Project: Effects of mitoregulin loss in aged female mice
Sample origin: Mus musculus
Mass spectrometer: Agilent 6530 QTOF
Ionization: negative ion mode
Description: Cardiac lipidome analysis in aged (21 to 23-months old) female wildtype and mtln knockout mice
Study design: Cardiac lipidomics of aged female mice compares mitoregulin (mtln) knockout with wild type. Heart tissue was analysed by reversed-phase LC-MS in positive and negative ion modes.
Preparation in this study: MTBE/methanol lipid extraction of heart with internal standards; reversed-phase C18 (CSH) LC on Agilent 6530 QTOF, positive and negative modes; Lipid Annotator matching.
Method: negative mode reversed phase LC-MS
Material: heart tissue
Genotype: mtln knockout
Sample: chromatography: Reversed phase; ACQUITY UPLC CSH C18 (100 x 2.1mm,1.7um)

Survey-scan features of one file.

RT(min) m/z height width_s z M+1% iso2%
9.71 886.7 4.4e2 6 1 65 -
9.72 936.6 3.5e2 4 - - -
9.73 622.6 5.0e2 6 - - -
9.74 798.6 3.1e2 3 - - -
9.76 818.6 4.1e2 6 - - -
9.77 752.5 2.4e2 3 - - -
9.80 758.6 3.7e2 4 - - -
9.80 822.6 3.3e2 5 - - -
9.88 877.7 4.7e2 6 - - -
9.89 733.6 4.2e2 6 - - -
9.90 645.3 3.2e2 4 - - -
9.92 811.6 3.6e2 4 - - -
9.95 183.0 2.7e2 15 - - -
10.10 316.7 3.0e2 14 - - -
10.15 644.6 4.3e2 4 - - -
10.15 183.0 2.7e2 13 - - -
10.16 924.6 4.9e2 6 - - -
10.17 874.7 4.3e2 6 - - -
10.17 833.6 4.1e2 8 - - -
10.17 674.6 3.4e2 5 - - -
10.21 786.5 5.1e2 7 - - -
10.22 806.6 3.3e2 9 - - -
10.22 527.4 3.0e2 7 - - -
10.27 491.4 5.0e2 55 - - -
10.37 1100.8 5.0e2 6 - - -
10.37 758.6 4.9e2 11 - - -
10.37 808.6 4.8e2 6 - - -
10.37 786.5 4.8e2 14 - - -
10.37 810.6 4.5e2 4 - - -
10.38 856.6 5.1e2 10 - - -
10.38 836.5 5.0e2 9 - - -
10.38 527.4 4.9e2 10 - - -
10.38 796.5 4.5e2 4 - - -
10.38 938.7 4.2e2 4 - - -
10.38 782.6 3.3e2 3 - - -
10.40 932.5 4.9e2 6 1 68 -
10.42 379.3 3.6e2 5 - - -
10.42 858.5 3.4e2 6 - - -
10.43 181.1 4.8e2 5 - - -
10.43 325.2 4.2e2 8 - - -
10.43 654.6 3.0e2 4 - - -
10.43 691.5 2.9e2 5 - - -
10.43 664.6 2.9e2 4 - - -
10.43 1026.7 2.9e2 6 - - -
10.44 311.2 4.3e2 6 - - -
10.44 405.3 3.8e2 4 - - -
10.44 339.2 2.6e2 4 - - -
10.46 312.1 4.3e2 6 - - -
10.46 147.0 3.4e2 4 - - -
10.49 771.6 5.1e2 9 1 61 -
10.54 836.6 4.9e2 10 - - -
10.54 768.5 3.1e2 5 - - -
10.54 742.5 2.9e2 3 - - -
10.54 1076.8 2.8e2 3 - - -
10.54 745.6 2.6e2 3 - - -
10.55 846.7 5.3e2 9 1 55 -
10.56 939.6 3.5e2 6 - - -
10.57 1052.8 3.7e2 4 - - -
10.59 650.6 4.7e2 6 - - -
10.61 637.6 2.4e2 5 - - -
10.64 1057.7 2.6e2 4 - - -
10.66 831.6 3.2e2 29 - - -
10.69 761.6 3.3e2 5 - - -
10.69 609.6 3.0e2 11 - - -
10.74 316.7 3.7e2 68 - - -
10.81 695.6 3.3e2 10 - - -
10.85 668.6 5.3e2 6 - - -
10.88 815.5 3.5e2 3 - - -
10.88 820.6 3.1e2 3 - - -
10.91 183.0 3.1e2 11 - - -
10.92 832.6 2.6e2 7 - - -
10.93 692.6 3.7e2 14 - - -
10.98 874.6 2.6e2 5 - - -
11.01 1009.7 5.3e2 9 1 86 -
11.01 1028.8 3.3e2 5 - - -
11.02 586.3 3.5e2 58 - - -
11.06 707.6 2.9e2 4 - - -
11.07 890.7 4.2e2 6 - - -
11.07 379.3 3.1e2 6 - - -
11.07 853.6 2.9e2 6 - - -
11.07 874.6 2.3e2 4 - - -
11.08 211.9 5.4e2 8 - - -
11.08 827.6 4.3e2 10 - - -
11.08 147.0 3.3e2 4 - - -
11.10 796.6 4.7e2 5 - - -
11.10 828.6 4.1e2 5 - - -
11.10 803.6 3.6e2 5 - - -
11.10 609.6 3.0e2 6 - - -
11.10 834.6 2.7e2 6 - - -
11.11 916.7 3.2e2 4 - - -
11.14 491.4 5.0e2 53 - - -
11.24 691.5 3.6e2 9 - - -
11.25 765.5 2.5e2 4 - - -
11.27 803.6 4.4e2 21 - - -
11.28 720.6 2.7e2 3 - - -
11.30 808.6 3.0e2 3 - - -
11.32 828.6 3.7e2 6 - - -
11.33 1592.0 4.3e2 5 1 95 -
11.36 827.6 2.6e2 5 - - -
11.41 772.5 2.7e2 6 - - -
